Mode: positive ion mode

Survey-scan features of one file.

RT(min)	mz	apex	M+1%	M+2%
4.94	301.074	4.2e1	-	-
4.94	156.983	8.1e0	-	-
4.95	159.969	1.4e1	-	-
4.96	795.146	1.3e1	-	-
4.96	130.011	9.7e0	-	-
4.96	111.517	8.1e0	-	-
4.96	117.963	8.0e0	-	-
4.96	102.012	1.2e1	-	-
4.97	145.930	2.1e1	-	-
4.99	624.278	1.5e1	-	-
4.99	393.216	1.1e1	-	-
5.00	607.142	1.0e1	-	-
5.01	114.974	1.5e1	-	-
5.01	149.955	7.0e0	-	-
5.02	139.022	7.1e0	-	-
5.03	159.970	1.3e1	-	-
5.03	111.522	6.1e0	-	-
5.04	738.105	2.5e1	-	-
5.04	331.076	2.2e1	-	-
5.05	493.133	2.9e1	-	-
5.05	102.016	1.1e1	-	-
5.06	701.159	1.8e1	-	-
5.07	594.265	3.8e1	-	-
5.07	143.041	9.1e0	-	-
5.07	149.026	6.1e0	-	-
5.08	110.019	2.0e1	-	-
5.09	126.961	8.1e0	-	-
5.10	347.078	4.1e1	-	-
5.11	478.114	1.5e1	-	-
5.11	145.931	1.5e1	-	-
5.11	100.510	1.4e1	-	-
5.11	111.518	9.1e0	-	-
5.11	184.979	8.9e0	-	-
5.11	114.965	8.1e0	-	-
5.12	479.116	1.1e1	-	-
5.15	552.261	2.2e1	41	-
5.15	100.505	1.0e1	-	-
5.16	318.037	1.8e1	-	-
5.17	787.207	2.1e1	-	-
5.17	115.965	1.9e1	-	-
5.17	143.047	9.1e0	-	-
5.18	393.216	2.8e1	-	-
5.18	825.110	9.8e0	-	-
5.20	799.162	2.8e1	-	-
5.21	126.964	7.1e0	-	-
5.22	111.982	2.6e1	-	-
5.23	209.159	1.5e1	-	-
5.23	357.149	1.7e1	-	-
5.23	112.965	1.2e1	-	-
5.24	171.995	1.8e1	-	-
5.25	130.009	1.6e1	-	-
5.25	743.237	1.3e1	-	-
5.25	761.246	9.1e0	-	-
5.27	892.165	1.7e1	-	-
5.28	102.014	1.6e1	-	-
5.29	401.161	1.6e1	-	-
5.29	143.958	1.2e1	-	-
5.29	149.017	9.1e0	-	-
5.30	525.112	3.2e1	-	-
5.30	593.051	2.6e1	-	-
5.31	633.076	3.6e1	-	-
5.31	757.192	2.8e1	-	-
5.31	830.175	2.8e1	43	-
5.31	793.123	8.1e0	-	-
5.32	522.242	4.1e1	-	-
5.32	158.004	3.1e1	-	-
5.32	689.206	1.4e1	-	-
5.32	159.968	1.3e1	-	-
5.32	792.598	1.2e1	-	-
5.33	171.995	1.8e1	-	-
5.33	139.987	1.4e1	-	-
5.34	515.141	2.7e1	-	-
5.35	730.197	4.2e1	-	-
5.35	133.101	3.3e1	-	-
5.35	507.109	1.5e1	-	-
5.35	802.195	1.0e1	-	-
5.36	267.066	1.5e1	-	-
5.37	149.134	1.4e1	-	-
5.38	1043.851	9.1e0	-	-
5.39	143.047	7.1e0	-	-
5.39	868.248	6.1e0	-	-
5.40	114.972	1.4e1	-	-
5.40	143.959	1.1e1	-	-
5.41	867.272	7.1e0	-	-
5.42	114.967	8.1e0	-	-
5.43	169.979	1.9e1	-	-
5.43	112.958	1.8e1	-	-
5.44	158.005	2.7e1	-	-
5.44	117.941	9.3e0	-	-
5.44	185.017	7.1e0	-	-
5.45	112.963	1.5e1	-	-
5.45	522.250	6.1e0	-	-
5.46	130.008	2.0e1	-	-
5.46	143.958	1.1e1	-	-
5.48	659.199	3.8e1	-	-
5.48	479.112	6.1e0	-	-
5.49	158.001	4.0e1	-	-
5.49	142.969	8.5e0	-	-
5.50	744.204	3.7e1	-	-
5.50	159.968	1.3e1	-	-
5.51	115.965	1.7e1	-	-
5.52	209.082	1.0e1	-	-
5.53	331.083	4.4e1	-	-
5.54	736.216	3.6e1	-	-
5.54	790.147	3.6e1	-	-
5.54	775.195	2.9e1	-	-
5.54	491.124	1.9e1	-	-
5.54	114.971	1.3e1	-	-
5.55	963.301	7.4e0	-	-
5.55	849.159	7.1e0	-	-
5.56	141.961	4.6e1	-	-
5.56	514.149	4.3e1	-	-
5.56	479.132	9.1e0	-	-
5.58	317.255	1.6e1	-	-
5.58	112.957	1.5e1	-	-
5.59	130.012	1.5e1	-	-
5.60	112.016	3.2e1	-	-
5.62	169.979	1.8e1	-	-
5.63	100.509	1.6e1	-	-
5.64	236.943	9.1e0	-	-
5.65	176.976	6.1e0	-	-
5.65	137.993	6.1e0	-	-
5.66	145.936	2.0e1	-	-
5.66	491.103	8.1e0	-	-
5.67	599.293	2.4e1	-	-
5.68	149.955	7.1e0	-	-
5.69	112.014	2.9e1	-	-
5.69	169.975	2.3e1	-	-
5.69	766.288	6.9e0	-	-
5.72	142.965	9.1e0	-	-
5.73	493.133	2.1e1	-	-
5.73	156.974	1.8e1	-	-
5.73	114.967	1.5e1	-	-
5.75	130.013	1.7e1	-	-
5.76	171.993	1.4e1	-	-
5.76	159.969	1.3e1	-	-
5.78	111.983	2.3e1	-	-
5.78	213.151	3.2e1	-	-
5.78	102.012	1.2e1	-	-
5.79	130.009	1.7e1	-	-
5.80	169.979	2.2e1	-	-
5.80	332.091	1.0e1	-	-
5.81	112.017	2.7e1	-	-
5.81	143.038	9.1e0	-	-
5.81	111.517	7.1e0	-	-
5.82	182.975	1.9e1	-	-
5.82	145.928	1.3e1	-	-
5.83	110.018	2.2e1	-	-
5.84	759.208	2.8e1	-	-
5.84	754.254	2.5e1	-	-
5.85	149.955	1.1e1	-	-
5.86	165.021	1.4e1	-	-
5.86	177.059	1.2e1	-	-
5.88	112.958	1.6e1	-	-
5.88	171.996	1.3e1	-	-
5.89	100.510	1.3e1	-	-
5.91	1127.106	7.1e0	-	-
5.93	112.962	1.8e1	-	-
5.94	689.211	1.5e1	-	-
5.94	102.016	1.5e1	-	-
5.94	165.983	7.1e0	-	-
5.95	156.970	1.1e1	-	-
5.96	761.229	1.3e1	-	-
5.97	130.007	1.7e1	-	-
5.97	1479.185	6.1e0	-	-
6.00	687.193	2.2e1	-	-
6.00	745.194	1.3e1	-	-
6.00	171.991	1.6e1	-	-
6.00	236.937	1.3e1	-	-
6.00	184.994	7.0e0	-	-
6.01	158.005	2.7e1	-	-
6.01	102.016	1.4e1	-	-
6.02	111.983	2.6e1	-	-
6.02	211.133	1.8e1	-	-
6.03	100.507	1.7e1	-	-
6.03	159.967	1.6e1	-	-
6.03	139.991	1.3e1	-	-
6.03	112.974	8.6e0	-	-
6.03	111.521	8.1e0	-	-
6.04	110.017	2.2e1	-	-
6.05	130.013	1.4e1	-	-
6.06	145.927	2.1e1	-	-
6.06	631.153	1.8e1	-	-
6.06	159.963	1.4e1	-	-
6.07	303.886	1.1e1	-	-
6.10	115.963	2.2e1	-	-
6.11	659.186	2.5e1	-	-
6.11	182.973	2.0e1	-	-
6.11	112.958	1.7e1	-	-
6.11	241.883	1.2e1	-	-
6.11	126.963	9.1e0	-	-
6.12	761.189	1.5e1	-	-
6.12	113.010	7.1e0	-	-
6.13	690.218	3.0e1	-	-
6.14	331.077	1.7e1	-	-
6.14	100.010	6.1e0	-	-
6.17	126.953	7.1e0	-	-
6.18	117.933	1.2e1	-	-
6.18	258.889	1.0e1	-	-
6.19	112.014	2.7e1	-	-
